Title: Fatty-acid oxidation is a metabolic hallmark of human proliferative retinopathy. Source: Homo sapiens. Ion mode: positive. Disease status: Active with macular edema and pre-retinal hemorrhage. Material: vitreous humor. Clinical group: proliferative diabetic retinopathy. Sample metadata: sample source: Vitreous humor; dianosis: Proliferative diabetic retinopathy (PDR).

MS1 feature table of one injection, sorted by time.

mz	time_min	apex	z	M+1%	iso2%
235.119	5.83	6.1e4	-	-	-
358.368	5.85	1.2e5	-	-	-
224.113	5.85	1.1e5	-	-	-
228.269	5.85	9.7e4	-	-	-
173.081	5.85	9.5e4	-	-	-
77.039	5.85	7.0e4	-	-	-
571.429	5.86	1.4e5	2	78	-
256.263	5.86	1.3e5	-	-	-
259.202	5.86	9.1e4	-	-	-
340.394	5.87	2.8e5	1	26	-
202.216	5.87	1.9e5	-	-	-
115.095	5.87	6.6e4	-	-	-
214.095	5.89	1.5e5	-	-	-
230.190	5.89	6.3e4	-	-	-
186.222	5.89	4.3e5	-	-	-
244.206	5.89	8.3e4	-	-	-
250.180	5.89	8.1e4	-	-	-
258.279	5.90	5.4e5	1	15	-
372.243	5.90	4.9e5	1	24	-
517.137	5.90	2.2e5	1	22	-
242.284	5.90	1.5e5	1	25	-
170.092	5.90	1.4e5	-	-	-
330.337	5.90	1.0e5	-	-	-
312.362	5.91	5.7e5	1	24	-
358.228	5.91	4.9e5	1	26	-
344.212	5.91	1.8e5	1	21	-
233.190	5.91	1.5e5	1	21	-
557.915	5.91	7.7e4	2	43	-
232.206	5.91	7.3e4	-	-	-
342.139	5.92	6.3e5	-	-	-
200.237	5.92	3.8e5	1	12	-
162.076	5.92	3.2e5	-	-	-
430.389	5.92	2.2e5	1	27	-
272.258	5.92	2.1e5	1	16	-
130.050	5.92	1.4e5	-	-	-
147.076	5.92	1.4e5	-	-	-
202.068	5.92	1.4e5	-	-	-
288.290	5.92	1.3e5	-	-	-
180.087	5.92	1.2e5	-	-	-
244.093	5.93	5.5e5	1	10	-
266.075	5.93	4.7e5	1	8	-
245.186	5.93	4.7e5	1	13	-
428.374	5.93	6.6e4	-	-	-
244.263	5.94	8.4e4	-	-	-
173.081	5.94	8.4e4	-	-	-
252.243	5.95	2.2e5	1	16	-
89.034	5.95	1.5e5	-	-	-
340.259	5.96	3.4e5	1	21	-
229.236	5.96	5.9e4	-	-	-
302.305	5.96	1.5e5	-	-	-
212.118	5.96	1.1e5	-	-	-
402.358	5.97	2.0e5	1	20	-
388.254	5.97	2.0e5	1	24	-
160.097	5.97	8.6e4	-	-	-
277.089	5.98	1.1e6	-	-	-
364.121	5.98	7.9e5	-	-	-
284.331	5.98	3.4e5	1	22	-
162.076	5.98	2.5e5	-	-	-
180.087	5.98	1.3e5	-	-	-
300.165	5.98	1.2e5	-	-	-
593.442	5.98	1.1e5	2	67	-
173.081	5.99	9.7e4	-	-	-
179.048	5.99	6.4e4	-	-	-
185.103	6.00	1.1e5	-	-	-
383.196	6.00	8.2e4	-	-	-
154.123	6.00	5.7e4	-	-	-
372.347	6.00	5.7e4	-	-	-
184.985	6.01	7.6e5	-	-	-
230.140	6.01	5.9e5	1	14	-
112.018	6.01	9.0e4	-	-	-
278.093	6.02	1.1e5	1	26	-
339.207	6.02	7.9e5	1	19	-
278.248	6.02	6.5e5	1	16	-
219.174	6.02	2.2e5	1	16	-
349.110	6.02	8.7e4	-	-	-
110.522	6.02	8.1e4	-	-	-
342.264	6.03	7.5e5	1	22	-
97.969	6.03	3.0e5	-	-	-
287.889	6.03	2.3e5	-	-	-
244.227	6.03	1.2e5	-	-	-
290.269	6.03	1.0e5	-	-	-
142.991	6.03	7.9e4	-	-	-
274.274	6.04	9.7e5	1	14	-
103.956	6.04	2.4e5	-	-	-
579.426	6.04	1.5e5	2	62	-
382.927	6.04	7.7e4	-	-	-
200.201	6.05	1.5e5	-	-	-
331.916	6.05	6.4e4	-	-	-
294.243	6.06	1.5e5	-	-	-
221.045	6.06	1.5e5	-	-	-
263.074	6.06	1.1e5	-	-	-
128.131	6.06	9.5e4	-	-	-
346.331	6.06	6.2e4	-	-	-
355.368	6.06	5.7e4	-	-	-
188.152	6.07	4.4e5	1	10	-
122.096	6.07	2.5e5	-	-	-
199.063	6.07	1.2e5	-	-	-
112.050	6.08	2.7e5	-	-	-
173.081	6.08	8.8e4	-	-	-
77.039	6.08	6.5e4	-	-	-
